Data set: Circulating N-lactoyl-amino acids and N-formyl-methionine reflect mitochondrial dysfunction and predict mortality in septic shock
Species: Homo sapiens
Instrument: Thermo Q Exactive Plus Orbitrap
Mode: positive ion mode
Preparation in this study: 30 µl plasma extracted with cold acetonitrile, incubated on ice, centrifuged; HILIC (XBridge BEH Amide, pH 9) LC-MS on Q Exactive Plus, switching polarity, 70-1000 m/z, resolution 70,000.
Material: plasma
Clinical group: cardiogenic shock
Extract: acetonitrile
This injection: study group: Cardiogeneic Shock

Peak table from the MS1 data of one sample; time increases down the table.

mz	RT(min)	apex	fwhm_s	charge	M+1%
153.003	2.22	5.8e4	10	-	-
498.345	2.24	9.4e5	25	1	14
390.732	2.24	8.1e5	21	1	14
825.487	2.24	4.9e5	24	-	-
153.072	2.24	4.0e5	14	-	-
176.058	2.24	2.5e5	19	-	-
166.086	2.24	2.3e5	14	-	-
413.247	2.24	2.2e5	23	2	43
211.107	2.24	2.0e5	13	-	-
916.567	2.24	1.7e5	22	1	53
796.505	2.24	1.4e5	18	3	100
87.044	2.24	1.3e5	10	-	-
462.201	2.24	1.2e5	31	-	-
164.074	2.24	1.2e5	8	-	-
697.360	2.24	1.2e5	20	-	-
701.392	2.24	1.1e5	17	-	-
741.387	2.24	9.3e4	15	-	-
326.217	2.24	8.0e4	11	-	-
785.413	2.24	7.3e4	8	-	-
761.392	2.24	7.0e4	7	-	-
153.055	2.24	6.9e4	13	-	-
301.118	2.24	6.8e4	14	-	-
126.895	2.24	5.8e4	8	-	-
785.492	2.26	5.8e5	21	1	29
553.839	2.26	2.4e5	22	-	-
782.164	2.26	9.3e4	10	-	-
960.593	2.26	6.6e4	14	-	-
991.670	2.26	6.5e4	14	-	-
494.323	2.28	6.9e5	26	1	29
502.292	2.28	6.9e5	25	1	32
424.277	2.28	5.9e5	20	-	-
912.536	2.28	4.0e5	23	-	-
130.159	2.28	3.9e5	13	-	-
340.248	2.28	3.8e5	26	1	29
829.518	2.28	3.1e5	23	-	-
658.286	2.28	2.8e5	24	1	50
533.341	2.28	1.9e5	21	-	-
566.321	2.28	1.9e5	26	-	-
956.562	2.28	1.8e5	23	-	-
496.377	2.28	1.3e5	28	-	-
295.122	2.28	1.2e5	13	-	-
555.353	2.28	1.1e5	22	-	-
483.327	2.28	1.0e5	24	-	-
826.191	2.28	1.0e5	20	3	93
811.181	2.28	9.5e4	25	-	-
414.321	2.28	9.1e4	18	-	-
812.860	2.28	9.0e4	14	-	-
478.785	2.28	8.1e4	16	-	-
121.028	2.28	7.9e4	17	-	-
317.056	2.28	7.7e4	18	-	-
509.813	2.30	6.0e5	24	1	12
526.292	2.30	5.8e5	28	-	-
511.327	2.30	3.9e5	23	2	56
480.308	2.30	3.7e5	25	1	24
510.355	2.30	3.0e5	26	1	33
137.046	2.30	2.1e5	17	-	-
412.305	2.30	1.2e5	32	-	-
528.308	2.30	1.1e5	28	-	-
508.339	2.30	7.6e4	20	-	-
148.039	2.30	6.2e4	15	-	-
531.324	2.32	7.0e5	23	1	21
542.321	2.32	4.8e5	28	1	29
130.086	2.32	2.9e5	16	-	-
482.360	2.32	2.5e5	25	-	-
338.232	2.32	2.3e5	24	-	-
508.375	2.32	1.9e5	25	-	-
173.078	2.32	1.7e5	11	-	-
597.363	2.32	1.3e5	23	-	-
196.060	2.32	9.7e4	17	-	-
558.295	2.32	9.2e4	11	-	-
387.293	2.32	8.9e4	29	-	-
827.198	2.32	8.3e4	14	-	-
442.352	2.32	7.5e4	16	-	-
489.314	2.34	7.7e5	24	-	-
478.292	2.34	4.9e5	25	-	-
328.248	2.34	4.4e5	25	1	24
223.105	2.34	3.6e5	15	-	-
153.061	2.34	2.3e5	6	-	-
575.350	2.34	2.3e5	22	2	48
554.392	2.34	2.1e5	13	1	26
282.191	2.34	1.9e5	12	-	-
108.044	2.34	1.9e5	11	-	-
913.539	2.34	1.8e5	19	-	-
127.086	2.34	1.2e5	14	-	-
957.565	2.34	1.2e5	20	-	-
825.856	2.34	1.1e5	23	-	-
127.050	2.34	1.0e5	11	-	-
469.311	2.34	9.1e4	18	-	-
561.307	2.34	8.7e4	22	-	-
840.532	2.34	8.1e4	24	3	118
128.070	2.34	7.1e4	36	-	-
116.071	2.36	1.0e6	12	1	5
259.176	2.36	5.6e5	11	1	17
268.190	2.36	5.5e5	16	1	19
241.093	2.36	4.4e5	13	1	10
124.076	2.36	3.7e5	13	-	-
534.295	2.36	2.6e5	13	1	27
191.022	2.36	1.2e5	10	-	-
141.102	2.36	1.1e5	10	-	-
267.145	2.36	1.0e5	14	-	-
811.850	2.36	9.0e4	14	-	-
855.207	2.36	8.8e4	15	3	103
224.066	2.36	8.6e4	11	-	-
218.150	2.36	7.8e4	9	-	-
92.049	2.36	6.3e4	8	-	-
94.065	2.38	4.6e5	13	-	-
510.315	2.38	2.2e5	24	-	-
812.523	2.38	6.7e4	8	-	-
550.108	2.38	6.7e4	18	-	-
151.061	2.40	6.5e5	10	1	8
176.070	2.40	4.9e5	15	-	-
162.055	2.40	4.6e5	15	1	11
482.324	2.40	4.0e5	28	-	-
454.292	2.40	2.6e5	24	1	25
148.075	2.40	1.9e5	15	-	-
123.092	2.40	1.6e5	13	-	-
479.296	2.40	1.2e5	22	-	-
554.341	2.40	1.0e5	21	-	-
417.319	2.40	8.6e4	27	-	-
488.802	2.40	8.5e4	24	-	-
524.274	2.40	8.2e4	12	-	-
668.178	2.40	7.2e4	13	-	-
339.133	2.40	6.8e4	9	-	-
500.275	2.40	6.4e4	17	-	-
827.535	2.40	6.1e4	18	-	-
160.097	2.42	1.1e6	9	1	7
177.112	2.42	5.8e5	13	1	9
103.039	2.42	2.3e5	15	-	-
178.086	2.42	2.2e5	12	-	-
81.033	2.42	2.2e5	13	-	-
274.183	2.42	2.1e5	22	-	-
251.077	2.42	1.7e5	9	-	-
148.097	2.42	1.6e5	10	-	-
316.239	2.42	1.4e5	22	-	-
131.049	2.42	1.3e5	22	-	-
121.049	2.42	9.3e4	12	-	-
168.113	2.42	8.9e4	10	-	-
147.076	2.42	8.7e4	10	-	-
157.097	2.42	7.4e4	9	-	-
134.081	2.42	6.9e4	6	-	-
206.081	2.42	6.6e4	18	-	-
276.199	2.42	6.0e4	6	-	-
263.075	2.42	5.9e4	9	-	-
884.559	2.42	5.9e4	11	-	-
199.094	2.44	3.2e5	15	-	-
129.066	2.44	1.6e5	9	-	-
95.024	2.44	1.2e5	10	-	-
112.051	2.44	1.0e5	10	-	-
104.992	2.44	8.4e4	17	-	-
109.032	2.46	4.2e5	6	-	-
145.097	2.46	1.7e5	12	-	-
182.078	2.46	1.4e5	9	-	-
488.212	2.46	8.3e4	33	-	-
144.982	2.46	7.5e4	56	-	-
273.059	2.46	7.3e4	10	-	-
167.056	2.50	1.3e5	12	-	-
267.127	2.52	5.1e5	12	1	13
167.079	2.52	3.6e5	10	-	-
489.036	2.52	2.3e5	32	1	21
141.004	2.52	1.1e5	11	-	-
741.387	2.52	6.5e4	7	-	-
785.413	2.52	6.5e4	9	-	-
96.044	2.54	1.9e5	15	-	-
162.986	2.54	6.0e4	10	-	-
81.033	2.58	8.4e5	9	-	-
150.058	2.58	6.8e5	5	-	-
388.305	2.58	1.7e5	30	1	22
302.232	2.60	4.6e5	21	1	18
386.290	2.60	3.6e5	30	-	-
246.079	2.60	2.3e5	14	1	11
384.274	2.60	2.0e5	29	1	24
493.168	2.60	1.2e5	23	-	-
330.227	2.60	1.1e5	20	-	-
122.069	2.60	1.0e5	9	-	-
336.216	2.60	8.9e4	22	-	-
613.299	2.60	8.7e4	20	1	35
175.051	2.60	6.4e4	21	-	-
289.141	2.60	5.9e4	15	-	-
102.066	2.62	1.0e6	12	1	4
132.048	2.62	7.6e4	11	-	-
188.014	2.64	1.1e5	10	-	-
85.028	2.64	1.0e5	11	-	-
199.082	2.64	7.7e4	11	-	-
567.079	2.66	8.4e5	12	1	23
180.088	2.66	2.2e5	12	-	-
181.108	2.66	9.6e4	11	-	-
90.037	2.66	9.4e4	11	-	-
113.071	2.66	8.8e4	18	-	-
196.083	2.66	7.8e4	11	-	-
208.111	2.66	6.1e4	11	-	-
211.119	2.68	6.0e5	12	1	10
516.299	2.68	1.6e5	27	1	32
139.050	2.68	9.9e4	12	-	-
291.170	2.68	9.8e4	22	-	-
116.071	2.70	6.7e5	13	1	6
507.047	2.70	6.4e5	35	1	20
358.258	2.70	4.8e5	27	1	21
186.112	2.70	1.0e5	12	-	-
291.253	2.70	6.4e4	13	-	-
331.015	2.73	7.1e5	30	1	15
591.317	2.73	1.6e5	32	1	42
313.988	2.73	1.5e5	29	-	-
533.324	2.73	1.5e5	29	1	32
301.154	2.73	6.4e4	35	-	-
142.061	2.75	9.2e5	11	1	6
300.217	2.75	2.5e5	21	1	19
245.095	2.75	1.7e5	12	-	-
512.334	2.75	1.6e5	50	1	29
267.077	2.75	1.2e5	13	-	-
318.170	2.75	7.2e4	11	-	-
235.119	2.77	2.3e5	13	-	-
199.108	2.77	8.7e4	11	-	-
551.010	2.77	7.6e4	33	-	-
271.165	2.79	6.5e5	28	1	16
248.168	2.79	1.3e5	21	-	-
146.081	2.79	7.5e4	11	-	-
212.103	2.81	1.7e5	11	-	-
100.112	2.81	1.5e5	90	-	-
189.055	2.81	7.2e4	10	-	-
129.079	2.81	6.8e4	10	-	-
167.074	2.83	1.7e5	11	-	-
647.973	2.87	1.5e5	22	-	-
234.085	2.87	1.2e5	11	-	-
85.028	2.87	1.2e5	10	-	-
403.087	2.87	6.3e4	5	-	-
140.082	2.89	4.0e5	18	-	-
360.274	2.89	2.7e5	24	1	19
309.121	2.89	1.5e5	23	-	-
256.300	2.89	1.4e5	58	1	16
105.066	2.89	1.1e5	11	-	-
198.062	2.89	1.1e5	11	-	-
263.102	2.89	7.5e4	22	-	-
313.153	2.89	7.3e4	23	-	-
433.314	2.91	1.4e5	34	-	-
430.264	2.91	1.0e5	19	2	48
930.547	2.91	6.2e4	13	-	-
138.066	2.91	6.0e4	20	-	-
216.066	2.93	5.9e4	8	-	-
118.065	2.95	5.9e5	24	-	-
139.086	2.95	2.0e5	29	-	-
305.110	2.95	7.3e4	18	-	-
443.764	2.95	7.2e4	14	-	-
408.251	2.95	6.2e4	16	-	-
797.108	2.95	6.1e4	6	-	-
293.147	2.97	9.4e5	18	1	13
474.290	2.97	6.5e5	19	2	53
472.303	2.97	6.2e5	12	1	33
450.321	2.97	5.8e5	33	1	31
432.310	2.97	5.3e5	33	-	-
402.233	2.97	4.8e5	13	1	20
122.081	2.97	4.6e5	18	-	-
358.207	2.97	4.0e5	12	1	12
545.002	2.97	3.8e5	13	1	21
446.259	2.97	3.8e5	14	1	19
414.300	2.97	3.4e5	33	1	38
452.277	2.97	3.1e5	18	2	46
281.105	2.97	3.0e5	12	1	18
341.180	2.97	3.0e5	12	1	15
490.285	2.97	2.4e5	13	1	20
363.162	2.97	2.4e5	14	-	-
162.058	2.97	2.3e5	24	-	-
195.076	2.97	2.2e5	17	-	-
143.081	2.97	2.0e5	12	-	-
166.072	2.97	1.7e5	11	-	-
125.071	2.97	1.6e5	29	-	-
214.144	2.97	1.5e5	20	-	-
407.188	2.97	1.4e5	13	-	-
480.232	2.97	1.4e5	17	-	-
488.277	2.97	1.3e5	11	1	34
188.054	2.97	1.2e5	11	-	-
775.127	2.97	1.1e5	11	-	-
465.776	2.97	1.1e5	17	-	-
302.162	2.97	1.1e5	30	-	-
307.043	2.97	9.9e4	11	-	-
259.165	2.97	9.7e4	15	-	-
162.055	2.97	9.4e4	20	-	-
315.134	2.97	9.4e4	32	-	-
385.206	2.97	9.2e4	12	-	-
153.041	2.97	9.2e4	8	-	-
538.280	2.97	7.9e4	12	-	-
317.149	2.97	7.9e4	26	-	-
249.096	2.97	7.6e4	12	-	-
246.152	2.97	7.6e4	12	-	-
100.039	2.97	7.6e4	11	-	-
467.348	2.97	7.0e4	30	-	-
219.066	2.97	6.2e4	8	-	-
236.126	2.97	6.1e4	17	-	-
497.808	2.97	6.0e4	13	-	-
112.050	2.99	6.1e5	11	-	-
120.044	2.99	2.4e5	11	-	-
281.147	2.99	1.3e5	13	-	-
185.092	2.99	9.5e4	12	-	-
197.084	2.99	7.8e4	8	-	-
288.087	3.01	6.4e4	14	-	-
479.228	3.03	4.5e5	20	-	-
341.156	3.03	4.0e5	11	1	14
181.069	3.03	2.7e5	21	-	-
582.245	3.03	1.9e5	15	-	-
527.073	3.03	1.7e5	30	-	-
346.112	3.03	1.6e5	11	-	-
703.043	3.03	1.4e5	11	-	-
141.138	3.03	1.4e5	11	-	-
534.311	3.03	1.3e5	14	1	34
173.043	3.03	1.2e5	11	-	-
202.047	3.03	1.2e5	13	-	-
176.043	3.03	1.1e5	9	-	-
306.044	3.03	9.6e4	17	-	-
386.124	3.03	8.6e4	15	-	-
314.180	3.03	8.4e4	12	-	-
268.144	3.03	7.9e4	12	-	-
291.131	3.03	7.3e4	14	-	-
974.572	3.03	6.8e4	14	-	-
182.081	3.03	6.1e4	15	-	-
137.071	3.05	6.6e5	28	1	8
72.264	3.05	5.5e5	4	-	-
297.154	3.05	5.1e5	12	1	13
319.136	3.05	4.4e5	13	1	16
246.108	3.05	3.7e5	8	-	-
376.062	3.05	3.0e5	7	-	-
295.105	3.05	3.0e5	7	-	-
531.816	3.05	2.5e5	12	2	53
581.239	3.05	2.5e5	18	-	-
74.766	3.05	2.1e5	6	-	-
359.124	3.05	1.8e5	17	-	-
587.181	3.05	1.4e5	8	-	-
136.062	3.05	1.3e5	14	-	-
590.181	3.05	1.3e5	8	-	-
183.088	3.05	1.2e5	11	-	-
477.213	3.05	1.2e5	15	-	-
487.790	3.05	1.2e5	15	-	-
594.820	3.05	1.1e5	9	2	60
542.807	3.05	1.0e5	14	2	108
287.139	3.05	9.4e4	21	-	-
500.179	3.05	9.1e4	11	-	-
130.050	3.05	8.3e4	13	-	-
430.161	3.05	6.9e4	14	-	-
605.237	3.05	6.8e4	13	-	-
325.152	3.05	6.6e4	14	-	-
665.243	3.05	6.5e4	8	-	-
759.285	3.05	6.4e4	13	-	-
611.324	3.05	6.0e4	7	-	-
224.029	3.07	9.1e5	11	1	11
553.829	3.07	2.7e5	12	2	56
586.833	3.07	2.5e5	13	2	57
575.842	3.07	2.3e5	21	2	68
509.803	3.07	2.2e5	13	2	41
564.820	3.07	2.1e5	9	2	36
240.003	3.07	1.8e5	11	-	-
207.105	3.07	1.2e5	24	-	-
356.243	3.07	9.8e4	41	-	-
572.807	3.07	9.8e4	9	-	-
261.098	3.07	7.7e4	9	-	-
178.086	3.07	7.0e4	11	-	-
441.124	3.09	5.2e5	6	-	-
608.846	3.09	3.0e5	13	1	26
638.846	3.09	1.4e5	8	2	65
616.833	3.09	1.4e5	9	2	63
660.859	3.09	1.2e5	11	2	69
181.061	3.09	1.2e5	9	-	-
683.374	3.09	1.0e5	9	-	-
424.933	3.09	8.3e4	11	3	85
214.068	3.09	6.9e4	6	-	-
126.066	3.09	6.4e4	9	-	-
101.071	3.09	6.2e4	58	-	-
520.794	3.09	5.9e4	14	-	-
200.054	3.11	3.6e5	5	-	-
77.212	3.11	1.7e5	6	-	-
160.025	3.11	1.6e5	5	-	-
79.602	3.11	1.4e5	5	-	-
305.197	3.11	1.4e5	6	-	-
269.126	3.11	1.4e5	7	-	-
308.183	3.11	1.2e5	7	-	-
286.185	3.11	1.2e5	8	-	-
104.992	3.11	1.1e5	8	-	-
174.102	3.11	7.7e4	5	-	-
415.170	3.11	7.3e4	5	-	-
216.123	3.11	6.6e4	11	-	-
122.060	3.11	6.3e4	20	-	-
130.065	3.11	5.8e4	14	-	-
275.110	3.13	2.4e5	13	-	-
403.087	3.13	2.1e5	6	-	-
273.084	3.13	2.0e5	7	-	-
335.160	3.13	9.7e4	63	-	-
110.035	3.13	8.7e4	11	-	-
226.068	3.13	7.6e4	14	-	-
677.363	3.13	6.1e4	11	-	-
138.043	3.15	5.0e5	6	-	-
439.608	3.15	4.0e5	18	3	65
630.859	3.15	3.9e5	13	-	-
425.069	3.15	2.4e5	6	-	-
72.376	3.15	1.7e5	9	-	-
181.009	3.15	1.5e5	5	-	-
626.366	3.15	7.0e4	12	-	-
72.320	3.16	5.4e5	14	-	-
188.070	3.16	4.9e5	11	-	-
272.086	3.16	4.2e5	5	-	-
674.885	3.16	3.9e5	13	2	65
652.873	3.16	3.8e5	12	2	68
396.162	3.16	3.2e5	8	-	-
83.060	3.16	2.0e5	96	-	-
